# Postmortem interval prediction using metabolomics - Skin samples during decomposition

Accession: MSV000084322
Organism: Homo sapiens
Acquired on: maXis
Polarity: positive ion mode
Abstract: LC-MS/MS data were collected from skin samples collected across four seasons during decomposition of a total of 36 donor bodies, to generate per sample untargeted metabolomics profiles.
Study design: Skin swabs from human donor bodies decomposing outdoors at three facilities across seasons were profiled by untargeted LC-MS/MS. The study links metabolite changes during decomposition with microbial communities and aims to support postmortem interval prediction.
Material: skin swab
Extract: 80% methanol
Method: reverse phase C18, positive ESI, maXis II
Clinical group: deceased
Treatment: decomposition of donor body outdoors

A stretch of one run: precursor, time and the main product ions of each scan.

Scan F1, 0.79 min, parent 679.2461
very strong [>70%] at m/z 365.1377.
strong [30-70%] at m/z 337.1041.
medium [10-30%] at m/z 338.1061; 365.0753; 366.1367.

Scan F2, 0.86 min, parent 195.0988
very strong [>70%] at m/z 179.0632.

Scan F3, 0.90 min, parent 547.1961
very strong [>70%] at m/z 337.1038.
medium [10-30%] at m/z 233.0792; 338.1109.
weak [<10%] at m/z 233.0442; 339.1073.

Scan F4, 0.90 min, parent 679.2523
very strong [>70%] at m/z 365.1358.
strong [30-70%] at m/z 337.1046.
medium [10-30%] at m/z 366.1359.
weak [<10%] at m/z 338.1019; 365.0678; 366.0947.

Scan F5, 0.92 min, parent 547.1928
very strong [>70%] at m/z 337.1046.
medium [10-30%] at m/z 233.0761; 338.1066.
weak [<10%] at m/z 338.0508.

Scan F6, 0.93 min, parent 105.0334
very strong [>70%] at m/z 105.0330.
medium [10-30%] at m/z 95.0477.

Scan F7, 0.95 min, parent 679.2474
very strong [>70%] at m/z 365.1332.
strong [30-70%] at m/z 337.1034.
medium [10-30%] at m/z 338.1027; 365.0690; 366.1389.

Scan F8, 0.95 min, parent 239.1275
very strong [>70%] at m/z 163.0541.
strong [30-70%] at m/z 95.0859; 97.0958; 105.0344; 123.1236; 163.0784; 181.0801; 185.0869; 197.1502; 221.0934; 223.1283.
medium [10-30%] at m/z 164.0579; 164.0729; 209.0789.

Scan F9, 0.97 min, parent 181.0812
very strong [>70%] at m/z 181.0842.
medium [10-30%] at m/z 93.0707; 97.9779; 109.0643; 134.0624; 158.9727; 159.9582; 165.0972.
weak [<10%] at m/z 125.0686; 159.9300; 163.0735.

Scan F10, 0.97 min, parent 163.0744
very strong [>70%] at m/z 163.0718.
medium [10-30%] at m/z 105.0213; 106.0427; 128.9306; 129.0764.
weak [<10%] at m/z 117.0683.

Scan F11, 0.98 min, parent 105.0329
very strong [>70%] at m/z 105.0347.
weak [<10%] at m/z 80.4306.

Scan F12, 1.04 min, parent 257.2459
very strong [>70%] at m/z 88.0990; 105.0339; 111.0775; 163.0753; 165.0485; 229.0775; 235.0874.
strong [30-70%] at m/z 106.0369; 121.1006; 163.0547; 173.0992; 189.0800; 220.2145; 249.0900.

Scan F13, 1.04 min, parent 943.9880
very strong [>70%] at m/z 427.2314; 463.1218; 688.6747; 743.1624.
strong [30-70%] at m/z 419.0290; 425.1661; 477.9192; 612.8439; 661.9916; 663.3199; 720.0043; 769.9963; 780.9385; 940.9923.

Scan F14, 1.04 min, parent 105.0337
very strong [>70%] at m/z 105.0352.

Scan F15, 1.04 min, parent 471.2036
very strong [>70%] at m/z 337.1059.
strong [30-70%] at m/z 261.1090.
medium [10-30%] at m/z 233.0708; 338.1043.
weak [<10%] at m/z 197.0512; 227.0965; 295.1594; 303.0056; 336.9924; 347.2198; 355.2049; 371.2026; 374.1487; 399.0752.

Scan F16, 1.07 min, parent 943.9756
very strong [>70%] at m/z 203.0212; 313.9364; 413.9036; 422.0967; 441.7422; 480.3960; 549.2489; 868.0363.
strong [30-70%] at m/z 487.1680; 584.9962; 678.9693; 727.0813; 793.3970; 903.0017.

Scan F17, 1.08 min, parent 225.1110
very strong [>70%] at m/z 225.1078.
medium [10-30%] at m/z 121.1037; 127.1105; 207.0833.
weak [<10%] at m/z 93.0720.

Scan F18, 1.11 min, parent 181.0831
very strong [>70%] at m/z 181.0854.
strong [30-70%] at m/z 159.9693.
medium [10-30%] at m/z 105.0377; 137.0555.
weak [<10%] at m/z 141.9356.

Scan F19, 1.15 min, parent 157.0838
very strong [>70%] at m/z 157.0839.
medium [10-30%] at m/z 96.0912; 139.0800; 139.1125.
weak [<10%] at m/z 80.1037; 105.0350; 141.0708; 147.1115.

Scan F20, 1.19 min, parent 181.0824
very strong [>70%] at m/z 181.0800.
strong [30-70%] at m/z 159.9688.
medium [10-30%] at m/z 141.9448; 157.9535; 165.1135.
weak [<10%] at m/z 163.0928.

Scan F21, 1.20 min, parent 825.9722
very strong [>70%] at m/z 337.8963; 581.9216; 653.0809; 823.0076.
strong [30-70%] at m/z 225.1041; 245.8924; 261.1158; 281.1208; 337.8140; 357.8983; 457.0948; 467.9316; 767.3604; 822.0024.

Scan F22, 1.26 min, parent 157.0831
very strong [>70%] at m/z 157.0851.
medium [10-30%] at m/z 110.1068; 121.1041; 139.0547; 139.0856.
weak [<10%] at m/z 105.0272; 109.1023; 125.0072; 126.1044; 139.1161.

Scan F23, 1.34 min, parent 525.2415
very strong [>70%] at m/z 365.1355.
medium [10-30%] at m/z 211.0732; 337.0977; 366.1323.
weak [<10%] at m/z 192.8480; 243.0939; 312.2572; 323.0855; 350.0697; 352.8805; 355.1578; 365.0418; 367.0732; 367.2146.

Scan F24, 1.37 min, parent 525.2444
very strong [>70%] at m/z 365.1337.
medium [10-30%] at m/z 337.1007; 366.1196; 366.1408.
weak [<10%] at m/z 183.0865; 287.0693; 338.1309; 339.1953; 347.0966; 362.1411; 364.9613; 367.1231; 467.1388; 477.2612.

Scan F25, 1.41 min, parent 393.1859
very strong [>70%] at m/z 233.0735.
medium [10-30%] at m/z 183.0985; 234.0778.
weak [<10%] at m/z 208.9765; 232.9878; 235.0425; 235.0870; 235.1397; 253.0224; 263.0539; 341.1625; 347.0710; 359.1808; 390.1933.

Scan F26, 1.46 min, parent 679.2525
very strong [>70%] at m/z 365.1325.
strong [30-70%] at m/z 337.1050.
medium [10-30%] at m/z 338.1057; 366.1301; 366.1370.
weak [<10%] at m/z 337.0366; 366.0929.

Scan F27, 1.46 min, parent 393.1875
very strong [>70%] at m/z 233.0783.
medium [10-30%] at m/z 181.0906; 183.1004; 199.0673; 234.0858.
weak [<10%] at m/z 170.1756; 183.0692; 217.0708; 220.1002; 233.0340; 271.0647; 359.1703; 365.1826; 377.0967.

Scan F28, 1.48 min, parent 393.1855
very strong [>70%] at m/z 233.0762.
medium [10-30%] at m/z 183.0933; 234.0894; 235.0603.
weak [<10%] at m/z 113.1307; 167.0434; 211.0677; 232.9953; 235.0096; 235.1654; 337.1154; 347.1792; 352.9778; 377.2932.

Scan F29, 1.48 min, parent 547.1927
very strong [>70%] at m/z 337.1020.
medium [10-30%] at m/z 233.0780; 338.1113; 387.1564.
weak [<10%] at m/z 233.0415; 336.9377; 339.1148.

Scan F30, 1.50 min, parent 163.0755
very strong [>70%] at m/z 105.0307.

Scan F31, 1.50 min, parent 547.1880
very strong [>70%] at m/z 337.1039.
strong [30-70%] at m/z 338.1031.
medium [10-30%] at m/z 233.0778.
weak [<10%] at m/z 95.0829; 205.0807; 234.0738; 338.0155; 368.4306; 390.2523; 406.9879; 445.0622.

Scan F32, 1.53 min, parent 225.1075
very strong [>70%] at m/z 225.1076.
medium [10-30%] at m/z 135.0731; 160.9821; 170.9986; 183.0987; 201.0299; 209.0373.
weak [<10%] at m/z 184.9783.

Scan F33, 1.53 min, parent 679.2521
very strong [>70%] at m/z 365.1389.
strong [30-70%] at m/z 337.1068.
medium [10-30%] at m/z 337.0530; 338.1088; 365.0654; 366.1373.
weak [<10%] at m/z 367.1118; 367.1534.

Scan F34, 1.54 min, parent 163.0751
very strong [>70%] at m/z 163.0776.
strong [30-70%] at m/z 105.0293.
medium [10-30%] at m/z 95.0856; 106.0274; 147.0826.

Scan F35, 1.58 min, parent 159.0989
very strong [>70%] at m/z 141.0911.
medium [10-30%] at m/z 97.0583; 113.0909; 123.0783; 142.1014; 146.9631.
weak [<10%] at m/z 140.1178.

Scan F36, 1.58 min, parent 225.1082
very strong [>70%] at m/z 150.0935; 161.1364.
strong [30-70%] at m/z 109.1002; 164.9824; 206.9690.

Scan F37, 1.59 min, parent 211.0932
very strong [>70%] at m/z 149.0593.
strong [30-70%] at m/z 105.0316.
medium [10-30%] at m/z 150.0585; 211.0945.
weak [<10%] at m/z 99.0482; 109.0948; 133.0977; 149.0126; 162.0074; 183.0127; 192.1220.

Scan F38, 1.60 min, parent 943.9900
very strong [>70%] at m/z 943.9778.
weak [<10%] at m/z 233.0194; 306.8707; 337.1014; 470.9990; 505.0304; 532.9184; 551.1197; 635.1642; 637.1613; 664.9434; 837.6340; 862.6816; 941.5012.

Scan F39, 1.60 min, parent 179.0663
very strong [>70%] at m/z 136.7935; 152.2155.
strong [30-70%] at m/z 101.8354.

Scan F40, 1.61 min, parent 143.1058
very strong [>70%] at m/z 125.0941.
strong [30-70%] at m/z 125.0576.
medium [10-30%] at m/z 132.9715.

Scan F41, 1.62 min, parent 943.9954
very strong [>70%] at m/z 943.9988.
weak [<10%] at m/z 160.1629; 233.0881; 321.2130; 367.0000; 582.2587; 626.2119; 632.0958; 657.9689; 677.9884; 725.4178; 785.1374; 821.9403; 930.8261.

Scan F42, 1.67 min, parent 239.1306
very strong [>70%] at m/z 163.0788.
medium [10-30%] at m/z 83.0830; 95.0875; 96.0804; 99.0449; 176.0829; 181.0852; 197.0229; 237.2131.

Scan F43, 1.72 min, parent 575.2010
very strong [>70%] at m/z 365.1349.
medium [10-30%] at m/z 261.0854; 261.1113; 337.0408; 337.1038; 338.1004; 365.0668; 366.1369.
weak [<10%] at m/z 233.0839; 265.0742; 291.1819; 299.1474; 308.0478; 572.1894.

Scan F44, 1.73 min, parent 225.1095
very strong [>70%] at m/z 207.1051.
strong [30-70%] at m/z 139.0969; 197.0166; 207.1683; 209.0759; 213.0249; 221.0435.

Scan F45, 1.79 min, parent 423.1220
very strong [>70%] at m/z 291.0843.
medium [10-30%] at m/z 122.9991; 180.9889; 183.0975; 198.9893; 223.0941; 225.1056; 237.0101; 249.0645; 265.1166; 273.0850; 292.0844; 415.3127; 421.1218.

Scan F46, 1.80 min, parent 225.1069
very strong [>70%] at m/z 225.1090.
medium [10-30%] at m/z 111.0816; 161.1310; 180.1493; 189.0930; 207.1015; 207.1368.
weak [<10%] at m/z 177.9706; 183.1315.

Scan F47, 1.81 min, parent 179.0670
very strong [>70%] at m/z 179.0687.
medium [10-30%] at m/z 105.0698; 147.0489; 152.9024; 161.0738.
weak [<10%] at m/z 112.9589; 137.9784; 150.0127.

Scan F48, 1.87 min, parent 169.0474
very strong [>70%] at m/z 125.9891; 127.0416; 142.0601.
strong [30-70%] at m/z 105.0633; 109.0608; 141.0497; 162.0116.

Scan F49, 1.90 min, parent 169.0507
very strong [>70%] at m/z 169.0467.
medium [10-30%] at m/z 95.0812; 107.9590; 141.0962; 150.9680; 151.0443; 151.0759.
weak [<10%] at m/z 97.1025; 109.0230; 109.0961; 153.0925.

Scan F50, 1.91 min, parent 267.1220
very strong [>70%] at m/z 111.1094; 121.0514; 133.0659; 151.1278; 154.9733; 209.1241; 217.0748; 219.0061.
strong [30-70%] at m/z 109.0240; 123.0778; 188.9980; 242.9830; 250.1172; 265.2485.

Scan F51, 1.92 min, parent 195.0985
very strong [>70%] at m/z 137.0916; 177.1090; 178.0967.
strong [30-70%] at m/z 178.9628; 189.0352.

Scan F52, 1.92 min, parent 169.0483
very strong [>70%] at m/z 169.0457.
strong [30-70%] at m/z 141.0417; 151.0687.
medium [10-30%] at m/z 99.0109; 105.0726; 109.0284; 123.0811; 126.0105; 135.0844; 144.9599; 154.0289; 165.0750.
weak [<10%] at m/z 81.1039; 83.0539.

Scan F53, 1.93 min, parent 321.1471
very strong [>70%] at m/z 321.1467.
medium [10-30%] at m/z 105.0102; 145.0828; 147.0659; 286.0559; 303.0964; 303.1484; 304.1510; 305.1125.
weak [<10%] at m/z 203.0637; 225.0455; 283.2409; 293.0984; 305.1486.

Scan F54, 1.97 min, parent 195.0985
very strong [>70%] at m/z 195.0961.
weak [<10%] at m/z 109.0654; 129.9982.

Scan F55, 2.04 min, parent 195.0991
very strong [>70%] at m/z 195.0981.
medium [10-30%] at m/z 179.1091.
weak [<10%] at m/z 131.0644; 139.0366; 189.0370; 190.9561.

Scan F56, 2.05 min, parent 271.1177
very strong [>70%] at m/z 271.1210.
medium [10-30%] at m/z 228.0877; 228.1196.
weak [<10%] at m/z 110.0619; 149.0515; 149.0633; 185.0532; 195.0528; 211.0565; 212.0489; 219.0328; 229.0912; 235.1046; 247.1978.

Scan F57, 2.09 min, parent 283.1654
very strong [>70%] at m/z 283.1659.
medium [10-30%] at m/z 105.0351; 107.0883; 133.0861; 157.1210; 177.1092; 247.2420.
weak [<10%] at m/z 163.1528; 167.1368; 195.1296; 239.1436; 247.0902; 257.0362; 265.2568.

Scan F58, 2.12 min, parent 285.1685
very strong [>70%] at m/z 285.1688.
strong [30-70%] at m/z 265.2547.
medium [10-30%] at m/z 115.0729; 139.1010; 247.2497; 248.2504; 266.2603; 267.1161; 283.1565.
weak [<10%] at m/z 182.1646; 196.1792; 201.0004; 237.0914; 266.1990.

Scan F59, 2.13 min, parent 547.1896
very strong [>70%] at m/z 337.1026.
medium [10-30%] at m/z 233.0776; 338.1020.
weak [<10%] at m/z 339.1103; 365.1208.

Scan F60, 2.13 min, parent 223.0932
very strong [>70%] at m/z 223.0935.
weak [<10%] at m/z 103.0257; 109.0424; 125.0625; 139.0719; 151.0396; 189.1312.
